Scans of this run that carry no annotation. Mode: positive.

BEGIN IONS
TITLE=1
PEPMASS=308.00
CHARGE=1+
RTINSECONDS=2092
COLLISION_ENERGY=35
265.74 3
289.93 1
307.76 100
END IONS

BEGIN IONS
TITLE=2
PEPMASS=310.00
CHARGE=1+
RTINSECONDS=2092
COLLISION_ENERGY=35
267.65 2
309.77 100
END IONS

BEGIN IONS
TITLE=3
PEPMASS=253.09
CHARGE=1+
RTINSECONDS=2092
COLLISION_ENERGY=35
110.30 4
179.92 3
190.13 4
192.85 4
205.80 42
209.55 4
212.41 9
213.03 13
224.01 12
225.85 7
233.39 13
235.87 100
236.84 37
242.06 4
END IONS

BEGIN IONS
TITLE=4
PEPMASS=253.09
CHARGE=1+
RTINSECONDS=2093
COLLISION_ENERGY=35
252.80 100
END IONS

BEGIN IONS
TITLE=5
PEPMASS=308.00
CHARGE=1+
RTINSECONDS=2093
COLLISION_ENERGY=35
265.78 2
279.81 1
307.69 100
END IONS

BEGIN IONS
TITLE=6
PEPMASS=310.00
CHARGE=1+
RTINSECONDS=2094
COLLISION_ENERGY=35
267.71 2
281.81 1
309.69 100
END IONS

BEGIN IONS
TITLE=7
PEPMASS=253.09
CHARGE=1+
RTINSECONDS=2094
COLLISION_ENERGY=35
126.66 3
181.82 5
205.83 29
207.80 5
208.55 4
211.74 8
212.65 3
217.81 4
218.81 10
226.00 5
233.32 5
235.79 100
236.71 18
245.35 4
END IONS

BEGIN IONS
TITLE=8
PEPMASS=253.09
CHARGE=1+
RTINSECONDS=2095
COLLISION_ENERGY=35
252.89 100
END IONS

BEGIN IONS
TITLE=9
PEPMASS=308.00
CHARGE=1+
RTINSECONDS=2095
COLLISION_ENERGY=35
265.67 2
279.71 1
307.74 100
END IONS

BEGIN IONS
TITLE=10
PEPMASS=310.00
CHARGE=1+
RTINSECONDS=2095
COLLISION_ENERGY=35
267.62 3
291.71 1
309.71 100
END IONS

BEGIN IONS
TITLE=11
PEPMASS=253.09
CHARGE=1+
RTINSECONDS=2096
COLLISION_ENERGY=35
182.36 4
194.00 5
205.83 24
207.86 9
212.75 15
217.86 8
225.97 4
235.84 100
236.85 18
245.13 6
END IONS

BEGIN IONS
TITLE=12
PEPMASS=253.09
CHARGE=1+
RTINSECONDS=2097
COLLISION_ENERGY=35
252.88 100
END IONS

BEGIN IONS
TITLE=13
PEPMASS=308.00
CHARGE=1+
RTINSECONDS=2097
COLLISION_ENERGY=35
265.68 3
307.73 100
END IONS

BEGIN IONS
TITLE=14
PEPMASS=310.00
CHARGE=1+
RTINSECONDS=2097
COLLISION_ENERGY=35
267.78 2
309.74 100
END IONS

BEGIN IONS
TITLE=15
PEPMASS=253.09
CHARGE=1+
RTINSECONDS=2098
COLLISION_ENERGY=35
115.01 5
125.89 3
126.88 6
194.06 6
195.00 4
205.72 26
207.93 3
211.78 3
212.94 7
222.20 3
231.20 4
235.92 100
236.83 14
240.11 6
END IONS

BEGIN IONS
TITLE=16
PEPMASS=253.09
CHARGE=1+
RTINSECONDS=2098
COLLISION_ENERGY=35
252.84 100
END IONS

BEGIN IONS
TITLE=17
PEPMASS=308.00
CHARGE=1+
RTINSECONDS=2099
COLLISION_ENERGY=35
265.69 3
307.77 100
END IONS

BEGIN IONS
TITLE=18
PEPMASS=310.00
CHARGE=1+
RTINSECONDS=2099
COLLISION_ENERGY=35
267.74 2
281.78 1
309.72 100
END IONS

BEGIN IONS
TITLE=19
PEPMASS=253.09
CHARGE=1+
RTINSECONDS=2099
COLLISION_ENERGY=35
166.09 6
177.87 3
190.83 5
193.83 6
195.86 6
205.74 18
207.89 3
211.92 6
212.65 9
217.79 5
222.83 4
225.97 7
231.51 5
233.58 19
235.85 100
236.77 20
244.53 8
END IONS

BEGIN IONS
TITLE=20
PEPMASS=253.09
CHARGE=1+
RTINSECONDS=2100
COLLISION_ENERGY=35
252.83 100
END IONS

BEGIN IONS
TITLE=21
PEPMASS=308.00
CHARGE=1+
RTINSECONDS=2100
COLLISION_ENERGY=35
265.61 3
279.75 1
307.72 100
END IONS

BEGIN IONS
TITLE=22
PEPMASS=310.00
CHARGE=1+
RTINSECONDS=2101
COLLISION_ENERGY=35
267.76 3
281.79 1
291.86 1
309.70 100
END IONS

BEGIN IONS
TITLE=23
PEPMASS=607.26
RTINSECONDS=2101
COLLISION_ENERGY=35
607.06 100
END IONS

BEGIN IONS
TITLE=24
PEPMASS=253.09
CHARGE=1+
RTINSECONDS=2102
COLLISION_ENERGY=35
252.84 100
END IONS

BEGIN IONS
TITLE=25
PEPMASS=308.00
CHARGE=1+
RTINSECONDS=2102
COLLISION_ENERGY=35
265.67 3
289.87 1
307.75 100
END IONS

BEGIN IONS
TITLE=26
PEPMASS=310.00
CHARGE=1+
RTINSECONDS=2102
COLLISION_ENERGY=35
267.74 2
291.93 1
309.71 100
END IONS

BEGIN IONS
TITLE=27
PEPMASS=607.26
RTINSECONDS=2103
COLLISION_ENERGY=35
396.17 1
607.09 100
END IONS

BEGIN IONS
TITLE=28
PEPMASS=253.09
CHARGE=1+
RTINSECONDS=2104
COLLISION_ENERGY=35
252.79 100
END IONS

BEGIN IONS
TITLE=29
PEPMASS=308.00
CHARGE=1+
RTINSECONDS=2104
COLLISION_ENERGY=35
265.75 2
279.82 1
307.75 100
END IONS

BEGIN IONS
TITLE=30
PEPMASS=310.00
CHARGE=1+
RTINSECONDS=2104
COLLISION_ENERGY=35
267.67 2
291.92 1
309.69 100
END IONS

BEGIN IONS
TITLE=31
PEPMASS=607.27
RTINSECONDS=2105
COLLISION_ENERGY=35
607.08 100
END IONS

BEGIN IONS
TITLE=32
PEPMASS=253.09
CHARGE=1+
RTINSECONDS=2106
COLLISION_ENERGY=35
234.79 1
252.83 100
END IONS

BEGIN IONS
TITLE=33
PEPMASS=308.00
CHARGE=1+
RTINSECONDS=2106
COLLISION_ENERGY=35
265.68 3
307.69 100
END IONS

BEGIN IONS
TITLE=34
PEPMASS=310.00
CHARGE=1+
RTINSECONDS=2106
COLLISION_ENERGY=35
267.63 2
291.87 1
309.70 100
END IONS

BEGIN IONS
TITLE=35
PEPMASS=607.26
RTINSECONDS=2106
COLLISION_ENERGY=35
395.09 1
607.06 100
END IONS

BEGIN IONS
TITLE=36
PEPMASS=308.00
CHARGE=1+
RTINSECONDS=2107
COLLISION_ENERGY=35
265.63 2
279.91 1
307.78 100
END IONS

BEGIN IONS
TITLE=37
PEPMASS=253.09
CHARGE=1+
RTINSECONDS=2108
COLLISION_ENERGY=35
234.80 1
252.83 100
END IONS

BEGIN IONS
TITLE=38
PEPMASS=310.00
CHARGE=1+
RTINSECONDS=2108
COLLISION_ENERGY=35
267.70 2
292.00 1
309.75 100
END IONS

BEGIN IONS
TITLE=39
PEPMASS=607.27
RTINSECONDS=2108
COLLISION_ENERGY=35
607.07 100
END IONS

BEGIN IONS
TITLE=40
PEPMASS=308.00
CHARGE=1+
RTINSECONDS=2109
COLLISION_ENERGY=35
265.70 3
307.73 100
END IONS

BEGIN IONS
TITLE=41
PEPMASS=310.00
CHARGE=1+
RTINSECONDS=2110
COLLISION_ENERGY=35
267.77 2
281.81 1
309.72 100
END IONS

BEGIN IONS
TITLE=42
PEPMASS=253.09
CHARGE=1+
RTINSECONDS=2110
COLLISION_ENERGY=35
234.95 1
252.85 100
END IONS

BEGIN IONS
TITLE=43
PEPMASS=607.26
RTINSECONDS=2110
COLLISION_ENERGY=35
607.11 100
END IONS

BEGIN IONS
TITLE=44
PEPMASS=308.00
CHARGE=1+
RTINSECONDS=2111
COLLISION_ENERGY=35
265.73 3
307.69 100
END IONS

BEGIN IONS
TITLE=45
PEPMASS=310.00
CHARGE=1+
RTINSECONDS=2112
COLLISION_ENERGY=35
267.77 3
309.68 100
END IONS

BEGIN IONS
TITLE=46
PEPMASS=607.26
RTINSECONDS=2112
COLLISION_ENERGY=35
395.98 1
607.12 100
END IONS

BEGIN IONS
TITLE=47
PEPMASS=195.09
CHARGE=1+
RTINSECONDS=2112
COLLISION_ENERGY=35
194.78 100
END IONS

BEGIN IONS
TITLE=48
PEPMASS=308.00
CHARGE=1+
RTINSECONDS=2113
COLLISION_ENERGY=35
265.78 2
307.75 100
END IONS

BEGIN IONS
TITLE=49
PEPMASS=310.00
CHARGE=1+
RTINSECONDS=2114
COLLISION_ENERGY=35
267.76 3
291.89 1
309.75 100
END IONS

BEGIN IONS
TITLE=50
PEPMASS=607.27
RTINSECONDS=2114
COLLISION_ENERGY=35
607.04 100
END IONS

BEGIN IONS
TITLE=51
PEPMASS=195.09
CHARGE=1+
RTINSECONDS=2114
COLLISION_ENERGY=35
194.79 100
END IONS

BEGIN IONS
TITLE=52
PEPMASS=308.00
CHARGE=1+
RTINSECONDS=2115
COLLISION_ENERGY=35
265.66 3
307.68 100
END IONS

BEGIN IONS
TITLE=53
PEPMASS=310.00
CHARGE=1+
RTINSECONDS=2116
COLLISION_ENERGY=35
267.63 3
309.74 100
END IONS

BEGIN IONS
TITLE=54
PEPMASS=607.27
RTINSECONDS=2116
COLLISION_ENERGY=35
394.99 1
607.10 100
END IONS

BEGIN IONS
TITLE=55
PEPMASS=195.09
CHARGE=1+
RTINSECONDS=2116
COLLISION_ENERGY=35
194.77 100
END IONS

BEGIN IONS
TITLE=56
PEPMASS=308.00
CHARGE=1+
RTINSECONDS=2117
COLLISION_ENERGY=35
265.67 3
307.70 100
END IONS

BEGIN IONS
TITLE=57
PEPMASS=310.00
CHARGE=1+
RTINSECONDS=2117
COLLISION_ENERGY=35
267.69 3
309.68 100
END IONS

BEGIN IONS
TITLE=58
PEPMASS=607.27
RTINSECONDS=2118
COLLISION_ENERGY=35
607.12 100
END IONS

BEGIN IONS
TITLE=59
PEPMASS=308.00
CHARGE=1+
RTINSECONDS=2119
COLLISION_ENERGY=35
265.77 3
307.76 100
END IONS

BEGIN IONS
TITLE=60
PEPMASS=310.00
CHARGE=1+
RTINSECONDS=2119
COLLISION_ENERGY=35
267.62 3
309.66 100
END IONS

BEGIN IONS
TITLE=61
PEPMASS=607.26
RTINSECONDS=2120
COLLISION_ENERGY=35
396.15 1
607.09 100
END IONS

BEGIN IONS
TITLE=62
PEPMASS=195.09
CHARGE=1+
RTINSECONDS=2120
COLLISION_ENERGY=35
132.94 1
134.91 1
136.82 1
148.94 1
194.75 100
END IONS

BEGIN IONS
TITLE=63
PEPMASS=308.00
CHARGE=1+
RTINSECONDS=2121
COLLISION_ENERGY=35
265.69 2
307.71 100
END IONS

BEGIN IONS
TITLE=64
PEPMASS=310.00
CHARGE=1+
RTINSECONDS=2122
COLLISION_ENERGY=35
267.74 3
281.89 1
309.70 100
END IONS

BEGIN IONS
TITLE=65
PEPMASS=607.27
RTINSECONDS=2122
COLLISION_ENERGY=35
395.08 1
607.09 100
END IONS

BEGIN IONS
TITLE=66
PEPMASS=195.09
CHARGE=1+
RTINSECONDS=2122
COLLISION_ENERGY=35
194.79 100
END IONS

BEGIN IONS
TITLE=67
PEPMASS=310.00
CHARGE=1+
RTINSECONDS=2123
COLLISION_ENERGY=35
267.79 2
309.74 100
END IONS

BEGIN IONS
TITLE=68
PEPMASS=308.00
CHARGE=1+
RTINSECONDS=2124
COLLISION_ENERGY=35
265.65 3
289.86 1
307.71 100
END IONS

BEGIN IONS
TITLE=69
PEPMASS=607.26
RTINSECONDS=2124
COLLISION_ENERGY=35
394.91 1
607.04 100
END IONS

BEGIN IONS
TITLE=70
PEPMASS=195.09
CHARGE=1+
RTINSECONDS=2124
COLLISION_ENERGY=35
194.79 100
END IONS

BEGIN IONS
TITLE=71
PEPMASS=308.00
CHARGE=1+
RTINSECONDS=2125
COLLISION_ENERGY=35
265.66 2
307.79 100
END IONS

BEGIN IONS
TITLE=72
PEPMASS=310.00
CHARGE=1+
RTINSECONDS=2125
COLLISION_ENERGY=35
267.69 2
291.84 1
309.72 100
END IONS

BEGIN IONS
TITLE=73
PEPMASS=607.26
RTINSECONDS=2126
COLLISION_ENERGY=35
395.09 1
396.15 1
607.07 100
END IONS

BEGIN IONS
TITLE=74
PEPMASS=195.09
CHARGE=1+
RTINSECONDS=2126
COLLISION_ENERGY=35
194.79 100
END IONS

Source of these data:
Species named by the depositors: Solanum lycopersicum
Mass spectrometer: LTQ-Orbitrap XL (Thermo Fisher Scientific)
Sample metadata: dev stage: stage 2 fruit; ecotype: Micro-Tom; cultivar: Micro-Tom
Dataset: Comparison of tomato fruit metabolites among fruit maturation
